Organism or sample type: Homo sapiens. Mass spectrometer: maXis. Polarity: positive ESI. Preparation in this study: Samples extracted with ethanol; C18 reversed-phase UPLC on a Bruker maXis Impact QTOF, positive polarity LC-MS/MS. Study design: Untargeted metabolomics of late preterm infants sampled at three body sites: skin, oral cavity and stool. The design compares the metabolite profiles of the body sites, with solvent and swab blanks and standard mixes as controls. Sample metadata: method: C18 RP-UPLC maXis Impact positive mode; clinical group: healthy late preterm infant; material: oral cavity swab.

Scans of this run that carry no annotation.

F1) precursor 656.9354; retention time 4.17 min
- strong (>40%): 181.0579
- medium (10-40%): 89.0642 / 102.0714 / 133.0911 / 177.1208
- weak (<10%): 80.0587 / 87.0467 / 107.0524 / 134.0935 / 146.1002 / 149.0667 / 155.1072 / 168.1129 / 175.1078 / 177.0997 / 182.0622 / 199.0704 / 221.1505 / 325.1047 / 337.1197 / 338.1202 / 339.1233 / 343.1199 / 347.1919 / 375.1945 / 429.1633 / 557.2419 / 655.3894

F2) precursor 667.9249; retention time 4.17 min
- strong (>40%): 89.0639 / 133.0917 / 177.1204
- medium (10-40%): 102.0734 / 124.0860 / 144.0825 / 146.1026 / 155.1056 / 166.0972 / 323.1968 / 337.1180 / 351.1945 / 351.2246
- weak (<10%): 80.0593 / 87.0472 / 113.0639 / 131.0746 / 178.1230 / 188.1115 / 199.1352 / 221.1460 / 265.1744 / 338.1202 / 347.1565 / 353.2082 / 373.1688 / 381.2119 / 665.3769

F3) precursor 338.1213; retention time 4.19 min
- strong (>40%): 105.0374 / 133.1064 / 197.0205 / 215.0313 / 336.2004 / 338.1212
- medium (10-40%): 93.0743 / 107.0536 / 117.0761 / 123.0862 / 125.0635 / 131.0882 / 137.1026 / 139.0809 / 145.1094 / 147.0826 / 149.0680 / 149.1031 / 153.0988 / 159.0852 / 161.1044 / 163.0809 / 167.0777 / 167.1100 / 233.0856 / 267.0639 / 285.0793 / 305.1843

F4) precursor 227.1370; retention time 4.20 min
- strong (>40%): 105.0382 / 119.0538 / 149.0659
- medium (10-40%): 91.0577 / 95.0523 / 95.0905 / 107.0895 / 121.1078 / 123.0855 / 150.0700
- weak (<10%): 77.0425 / 79.0563 / 81.0379 / 99.0474 / 105.0761 / 106.0403 / 109.0688 / 118.0819 / 119.0910 / 120.0584 / 127.0800 / 133.1061 / 137.0969 / 145.1079 / 163.0800 / 201.0902 / 207.1476 / 215.0314

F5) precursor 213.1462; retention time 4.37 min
- strong (>40%): 105.0342 / 149.0598
- medium (10-40%): 95.0500 / 106.0378
- weak (<10%): 77.0390 / 150.0627 / 213.1461

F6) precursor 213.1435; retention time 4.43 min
- strong (>40%): 105.0325
- medium (10-40%): 95.0486 / 149.0584
- weak (<10%): 77.0383 / 91.0530 / 105.0702 / 106.0372 / 150.0598

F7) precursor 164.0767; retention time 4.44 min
- strong (>40%): 105.0336
- medium (10-40%): 77.0382 / 95.0483
- weak (<10%): 96.0511 / 106.0374

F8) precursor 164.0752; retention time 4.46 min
- strong (>40%): 105.0326
- medium (10-40%): 77.0375 / 95.0474
- weak (<10%): 96.0514 / 106.0370

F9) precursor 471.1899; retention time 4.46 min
- strong (>40%): 261.1031 / 309.1438
- medium (10-40%): 133.0621 / 137.0565 / 161.0567 / 162.0644 / 233.0737 / 235.0714 / 262.1064 / 310.1446
- weak (<10%): 89.0583 / 107.0458 / 133.0831 / 135.0763 / 147.0412 / 149.0569 / 163.0719 / 174.0697 / 185.0920 / 215.0177 / 229.0812 / 234.0760 / 249.1237 / 255.0980 / 267.0966 / 277.1159 / 468.2529 / 469.2250

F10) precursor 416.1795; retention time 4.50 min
- strong (>40%): 149.0559
- medium (10-40%): 105.0306
- weak (<10%): 89.0578 / 99.0404 / 123.0771 / 125.0920 / 127.0724 / 145.0458 / 149.0929 / 150.0590 / 153.0857 / 193.0784 / 209.1126 / 233.0705 / 233.0954

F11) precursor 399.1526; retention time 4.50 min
- strong (>40%): 149.0554
- medium (10-40%): 105.0306 / 397.2104
- weak (<10%): 95.0816 / 97.0614 / 99.0409 / 101.0189 / 107.0828 / 121.0975 / 125.0937 / 127.1096 / 135.0784 / 141.0869 / 145.0475 / 147.1112 / 149.0107 / 150.0568 / 161.0872 / 178.9966 / 191.0990 / 193.1154 / 197.0084 / 212.1637 / 215.0164 / 233.0932 / 240.1898 / 268.1829 / 286.1931

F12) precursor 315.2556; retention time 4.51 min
- strong (>40%): 212.1953
- medium (10-40%): 155.1392 / 213.1985
- weak (<10%): 95.0832
